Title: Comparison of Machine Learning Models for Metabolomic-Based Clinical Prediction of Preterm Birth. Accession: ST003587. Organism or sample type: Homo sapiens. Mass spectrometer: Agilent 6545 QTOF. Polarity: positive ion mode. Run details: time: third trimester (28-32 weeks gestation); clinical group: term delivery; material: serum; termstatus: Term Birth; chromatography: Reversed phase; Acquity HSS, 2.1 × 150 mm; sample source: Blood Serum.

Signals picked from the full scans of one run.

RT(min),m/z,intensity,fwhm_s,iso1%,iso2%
1.97,331.069,5.4e2,4,-,-
1.97,139.535,5.3e2,8,-,-
1.98,166.039,1.5e3,5,-,-
1.98,359.068,1.1e3,5,-,-
1.98,277.059,1.7e3,7,-,-
1.98,93.010,8.8e2,6,-,-
1.99,113.523,2.2e3,7,-,-
1.99,145.034,6.5e2,18,-,-
1.99,246.206,9.1e2,7,-,-
1.99,168.035,8.1e2,7,-,-
1.99,162.057,6.7e2,5,-,-
2.00,182.079,1.0e3,8,-,-
2.01,204.123,1.9e3,7,-,-
2.01,234.133,1.7e3,13,-,-
2.01,328.136,5.4e2,9,-,-
2.03,213.093,1.5e3,6,-,-
2.03,183.063,8.5e2,8,-,-
2.03,195.063,7.3e2,8,-,-
2.04,273.094,9.0e2,14,-,-
2.04,217.155,2.9e3,11,13,-
2.05,321.141,7.1e2,13,-,-
2.06,246.133,1.2e3,11,-,-
2.06,239.078,5.5e2,6,-,-
2.06,141.958,3.8e3,104,-,-
2.06,152.107,5.6e2,8,-,-
2.07,170.154,7.0e2,8,-,-
2.08,239.175,7.1e2,7,-,-
2.09,88.076,1.2e3,7,-,-
2.09,199.058,4.0e3,8,9,-
2.09,144.048,2.5e3,4,-,-
2.09,159.065,5.2e2,9,-,-
2.10,262.128,9.5e2,11,-,-
2.11,272.135,5.5e2,7,-,-
2.11,281.090,5.8e2,5,-,-
2.13,189.044,2.0e3,5,-,-
2.13,122.097,9.8e2,11,-,-
2.13,118.046,7.0e2,5,-,-
2.14,198.074,4.2e3,7,-,-
2.14,127.073,1.1e3,7,-,-
2.14,156.027,1.4e3,6,-,-
2.15,215.089,1.4e3,11,-,-
2.15,156.063,1.1e3,6,-,-
2.17,187.094,3.2e3,6,-,-
2.18,191.079,3.8e3,8,-,-
2.18,242.099,9.5e2,7,-,-
2.18,166.047,7.1e2,12,-,-
2.19,101.060,1.0e3,7,-,-
2.19,227.052,8.5e2,8,-,-
2.19,132.053,8.0e2,7,-,-
2.19,289.125,5.7e2,17,-,-
2.20,163.034,5.3e2,7,-,-
2.20,124.076,1.0e3,6,-,-
2.20,203.089,7.3e2,16,-,-
2.20,210.074,5.9e2,12,-,-
2.21,350.083,6.6e2,5,-,-
2.21,162.091,5.6e2,9,-,-
2.21,247.049,2.1e3,7,-,-
2.21,182.985,1.2e3,95,-,-
2.22,99.044,2.0e3,6,-,-
2.22,139.036,2.0e3,8,-,-
2.22,240.084,1.2e3,7,-,-
2.23,155.001,2.4e3,7,-,-
2.23,277.065,6.2e2,5,-,-
2.23,98.518,8.6e2,8,-,-
2.23,299.047,6.8e2,5,-,-
2.23,186.074,6.8e2,9,-,-
2.24,124.028,2.4e3,7,-,-
2.24,157.047,2.7e3,7,-,-
2.24,98.060,5.1e2,8,-,-
2.25,320.095,1.1e3,7,-,-
2.27,204.123,1.3e3,7,-,-
2.27,193.045,7.7e2,7,-,-
2.29,113.060,7.7e2,6,-,-
2.30,61.008,9.6e2,40,-,-
2.31,152.069,1.6e3,17,-,-
2.31,81.521,8.5e2,32,-,-
2.32,216.196,7.6e2,8,-,-
2.33,247.129,1.0e3,7,-,-
2.33,228.969,6.5e2,30,-,-
2.36,156.063,2.4e3,7,-,-
2.37,149.021,6.0e2,9,-,-
2.37,160.096,5.1e2,5,-,-
2.37,155.068,8.3e2,8,-,-
2.39,142.939,5.1e2,54,-,-
2.41,229.104,7.2e2,13,-,-
2.41,130.086,3.9e3,11,-,-
2.41,164.033,8.5e2,7,-,-
2.41,164.921,6.8e2,32,-,-
2.42,217.099,5.7e2,10,-,-
2.43,111.092,1.7e3,5,-,-
2.43,202.144,1.5e3,8,-,-
2.43,188.126,5.3e2,6,-,-
2.44,279.100,6.9e2,8,-,-
2.45,136.076,1.2e3,6,-,-
2.45,141.052,5.4e2,6,-,-
2.45,260.149,7.3e2,14,-,-
2.45,210.095,5.5e2,7,-,-
2.46,224.089,8.6e2,7,-,-
2.46,163.034,3.5e3,5,-,-
2.46,192.065,9.0e2,6,-,-
2.47,215.053,2.7e3,11,9,-
2.47,168.063,1.1e3,8,-,-
2.47,201.074,1.0e3,8,-,-
2.47,209.092,3.3e3,8,-,-
2.47,334.173,7.3e2,8,-,-
2.48,234.133,3.4e3,9,-,-
2.48,275.109,7.4e2,11,-,-
2.48,227.186,1.3e3,8,-,-
2.48,365.167,5.7e2,8,-,-
2.49,216.123,8.4e2,6,-,-
2.50,226.105,1.0e3,6,-,-
2.50,188.098,8.4e2,6,-,-
2.51,243.084,1.3e3,12,-,-
2.52,239.089,5.4e2,8,-,-
2.52,172.097,2.2e3,7,-,-
2.52,93.070,1.6e3,7,-,-
2.53,77.039,2.5e3,7,-,-
2.53,189.072,9.0e2,8,-,-
2.54,283.165,2.2e3,7,19,-
2.54,250.038,1.1e3,6,-,-
2.54,280.092,9.0e2,7,-,-
2.55,296.080,9.3e2,8,-,-
2.55,118.065,8.4e2,7,-,-
2.55,148.076,6.6e2,7,-,-
2.56,210.050,3.8e3,7,-,-
2.56,266.011,6.8e2,6,-,-
2.56,167.068,5.4e2,14,-,-
2.56,105.070,1.5e3,7,-,-
2.56,102.046,1.3e3,7,-,-
2.56,282.120,1.1e3,5,-,-
2.56,119.073,9.5e2,7,-,-
2.56,108.052,5.8e2,7,-,-
2.56,150.063,5.5e2,8,-,-
2.57,91.055,2.9e3,7,-,-
2.57,225.123,1.4e3,11,-,-
2.57,132.053,6.4e2,9,-,-
2.57,105.044,6.9e2,7,-,-
2.57,148.544,5.7e2,7,-,-
2.58,471.230,1.3e3,9,-,-
2.58,98.060,7.0e2,6,-,-
2.59,324.160,1.7e3,9,-,-
2.59,191.079,5.7e2,10,-,-
2.60,265.155,1.3e3,5,-,-
2.60,310.128,8.1e2,17,-,-
2.61,92.536,1.3e3,6,-,-
2.61,185.079,4.1e3,12,8,-
2.61,199.058,3.5e3,9,-,-
2.61,189.044,3.1e3,6,9,-
2.61,328.138,2.3e3,17,17,-
2.61,118.047,1.6e3,5,-,-
2.61,175.108,1.6e3,10,-,-
2.61,279.131,1.0e3,5,-,-
2.61,273.094,8.0e2,10,-,-
2.61,113.060,7.3e2,6,-,-
2.63,87.081,1.3e3,6,-,-
2.63,222.128,8.0e2,6,-,-
2.63,211.057,6.8e2,15,-,-
2.63,101.079,3.4e3,7,-,-
2.63,193.045,7.0e2,6,-,-
2.65,221.127,9.7e2,5,-,-
2.65,184.028,7.9e2,7,-,-
2.66,187.057,1.2e3,6,-,-
2.67,90.029,7.3e2,6,-,-
2.68,215.125,7.2e2,6,-,-
2.68,191.069,5.2e2,6,-,-
2.68,158.118,1.5e3,6,-,-
2.68,173.080,1.1e3,12,-,-
2.68,216.055,6.0e2,6,-,-
2.68,159.065,5.3e2,7,-,-
2.69,204.123,1.4e3,6,-,-
2.69,158.003,1.1e3,46,-,-
2.69,90.091,3.2e3,9,-,-
2.69,114.092,1.7e3,8,-,-
2.69,237.107,6.5e2,5,-,-
2.70,212.035,8.3e2,9,-,-
2.71,285.178,2.7e3,5,14,-
2.71,106.042,6.1e2,7,-,-
2.73,125.071,3.0e3,6,-,-
2.74,190.144,9.5e2,5,-,-
2.75,180.102,1.2e3,5,-,-
2.75,169.084,1.0e3,9,-,-
2.76,186.074,1.4e3,5,-,-
2.77,187.094,1.2e3,6,-,-
2.77,139.007,5.7e2,6,-,-
2.78,139.076,1.8e3,5,-,-
2.78,217.104,9.9e2,7,-,-
2.78,97.065,7.5e2,6,-,-
2.78,125.060,1.6e3,5,-,-
2.78,146.041,1.2e3,6,-,-
2.78,245.033,5.5e2,5,-,-
2.79,120.531,1.1e3,6,-,-
2.79,195.063,7.7e2,6,-,-
2.79,249.040,5.4e2,13,-,-
2.79,326.243,9.1e2,5,-,-
2.81,185.042,1.3e3,6,-,-
2.81,205.095,1.1e3,7,-,-
2.82,295.128,3.0e3,5,13,-
2.82,239.089,1.0e3,7,-,-
2.82,224.127,7.5e2,8,-,-
2.82,269.150,5.5e2,10,-,-
